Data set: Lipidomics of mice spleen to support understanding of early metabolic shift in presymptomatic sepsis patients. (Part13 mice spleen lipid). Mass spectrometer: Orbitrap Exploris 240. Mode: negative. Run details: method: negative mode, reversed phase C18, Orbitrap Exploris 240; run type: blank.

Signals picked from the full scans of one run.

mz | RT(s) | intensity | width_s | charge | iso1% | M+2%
945.066 | 291 | 2.8e5 | 10 | - | - | -
890.092 | 291 | 2.7e5 | 5 | - | - | -
926.141 | 291 | 1.2e5 | 3 | - | - | -
921.030 | 292 | 6.6e5 | 13 | - | - | -
880.061 | 292 | 3.8e5 | 11 | - | - | -
893.151 | 292 | 2.0e5 | 5 | 1 | 73 | -
918.166 | 292 | 1.6e5 | 4 | - | - | -
695.129 | 293 | 3.3e5 | 5 | 1 | 64 | 46
704.026 | 294 | 2.9e5 | 4 | 1 | 49 | 98
714.054 | 294 | 2.1e5 | 4 | 1 | 47 | 61
857.131 | 296 | 1.1e6 | 5 | 1 | 62 | 50
934.066 | 296 | 7.9e5 | 5 | 1 | 64 | 51
869.010 | 296 | 3.7e5 | 4 | 1 | 74 | 91
974.019 | 296 | 2.8e5 | 5 | 1 | 91 | 94
948.117 | 296 | 1.8e5 | 6 | 1 | 94 | 80
717.105 | 296 | 1.6e5 | 5 | - | - | -
955.095 | 296 | 1.4e5 | 4 | 1 | 55 | -
248.900 | 296 | 1.3e5 | 8 | - | - | -
456.861 | 296 | 1.1e5 | 7 | - | - | -
226.966 | 296 | 1.0e5 | 25 | - | - | -
877.113 | 297 | 6.4e5 | 5 | 1 | 77 | 72
806.135 | 297 | 5.3e5 | 5 | 1 | 72 | 60
699.095 | 297 | 5.2e5 | 5 | 1 | 56 | 52
930.062 | 297 | 4.3e5 | 6 | 1 | 66 | 49
787.146 | 297 | 2.7e5 | 4 | - | - | -
965.990 | 297 | 2.7e5 | 5 | 1 | 53 | 54
912.017 | 297 | 2.6e5 | 5 | 1 | 90 | -
788.145 | 297 | 2.4e5 | 3 | - | - | -
581.049 | 297 | 2.1e5 | 4 | 1 | 46 | -
919.166 | 297 | 2.0e5 | 6 | 1 | 71 | 54
928.982 | 297 | 1.8e5 | 5 | 1 | 43 | 58
800.142 | 297 | 1.8e5 | 7 | - | - | -
849.109 | 297 | 1.4e5 | 6 | - | - | -
926.986 | 297 | 1.3e5 | 5 | - | - | -
654.089 | 297 | 1.3e5 | 5 | - | - | -
943.081 | 297 | 1.2e5 | 4 | - | - | -
898.032 | 297 | 1.1e5 | 4 | - | - | -
938.089 | 298 | 5.7e5 | 6 | 1 | 61 | 88
937.013 | 298 | 2.5e5 | 5 | 1 | 66 | 80
879.039 | 298 | 2.4e5 | 5 | - | - | -
799.140 | 298 | 2.1e5 | 8 | - | - | -
963.990 | 298 | 2.0e5 | 5 | 1 | 84 | -
653.088 | 298 | 1.8e5 | 5 | - | - | -
881.035 | 298 | 1.4e5 | 5 | - | - | -
815.140 | 298 | 1.4e5 | 5 | - | - | -
828.094 | 298 | 1.4e5 | 5 | - | - | -
808.036 | 298 | 2.1e5 | 7 | 1 | 63 | -
940.012 | 298 | 1.4e5 | 6 | - | - | -
811.035 | 298 | 1.3e5 | 8 | - | - | -
812.033 | 298 | 1.3e5 | 7 | - | - | -
818.066 | 300 | 2.5e5 | 9 | 1 | 58 | 83
990.026 | 300 | 1.7e5 | 5 | 1 | 54 | 64
801.140 | 300 | 1.1e5 | 9 | - | - | -
748.051 | 302 | 1.2e5 | 5 | - | - | -
920.032 | 302 | 2.6e5 | 6 | - | - | -
858.086 | 303 | 2.0e5 | 9 | 1 | 64 | 47
848.057 | 304 | 2.2e5 | 9 | 1 | 82 | 94
829.134 | 304 | 1.3e5 | 9 | 1 | 57 | 47
221.889 | 304 | 1.2e5 | 19 | - | - | -
303.939 | 304 | 1.4e5 | 11 | - | - | -
219.892 | 306 | 1.2e5 | 18 | - | - | -
929.968 | 307 | 2.2e5 | 5 | 1 | 67 | 48
927.971 | 307 | 1.8e5 | 5 | 1 | 72 | -
937.999 | 307 | 1.5e5 | 5 | 1 | 64 | 73
893.155 | 307 | 1.4e5 | 7 | 1 | 87 | 89
803.105 | 308 | 3.6e5 | 5 | 1 | 73 | 59
849.111 | 308 | 2.4e5 | 5 | 1 | 63 | 60
953.121 | 309 | 3.9e5 | 6 | 1 | 84 | 84
817.157 | 309 | 2.5e5 | 5 | 1 | 55 | 43
261.892 | 309 | 2.2e5 | 20 | - | - | -
493.242 | 309 | 2.0e5 | 70 | 1 | 37 | -
229.920 | 309 | 1.8e5 | 20 | - | - | -
1000.129 | 309 | 1.7e5 | 5 | 1 | 76 | 53
999.129 | 309 | 1.7e5 | 5 | - | - | -
502.137 | 309 | 1.6e5 | 22 | - | - | -
728.033 | 309 | 1.1e5 | 8 | - | - | -
718.081 | 309 | 1.1e5 | 3 | - | - | -
711.142 | 309 | 1.1e5 | 7 | - | - | -
788.073 | 310 | 6.0e5 | 5 | 1 | 61 | 72
221.842 | 310 | 4.5e5 | 21 | - | - | -
210.950 | 310 | 4.2e5 | 78 | - | - | -
256.955 | 310 | 3.9e5 | 76 | - | - | -
769.147 | 310 | 3.8e5 | 5 | 1 | 62 | 47
754.008 | 310 | 2.8e5 | 7 | 1 | 62 | 109
653.180 | 310 | 2.1e5 | 5 | 1 | 60 | -
798.101 | 310 | 2.1e5 | 5 | 1 | 55 | 39
255.822 | 310 | 1.9e5 | 22 | - | - | -
689.156 | 310 | 1.5e5 | 5 | - | - | -
691.154 | 310 | 1.2e5 | 5 | 1 | 66 | -
690.157 | 310 | 1.2e5 | 5 | - | - | -
737.060 | 310 | 1.1e5 | 7 | - | - | -
764.037 | 311 | 6.9e5 | 6 | 1 | 62 | 80
778.044 | 311 | 3.4e5 | 5 | 1 | 73 | 106
745.113 | 311 | 3.2e5 | 6 | 1 | 68 | 62
709.181 | 311 | 2.5e5 | 6 | 1 | 70 | 38
623.168 | 311 | 2.5e5 | 5 | 1 | 51 | 41
924.044 | 311 | 2.2e5 | 5 | 1 | 83 | -
792.071 | 311 | 2.1e5 | 5 | 1 | 53 | -
782.040 | 311 | 2.1e5 | 5 | 1 | 48 | 34
299.002 | 311 | 1.8e5 | 74 | - | - | -
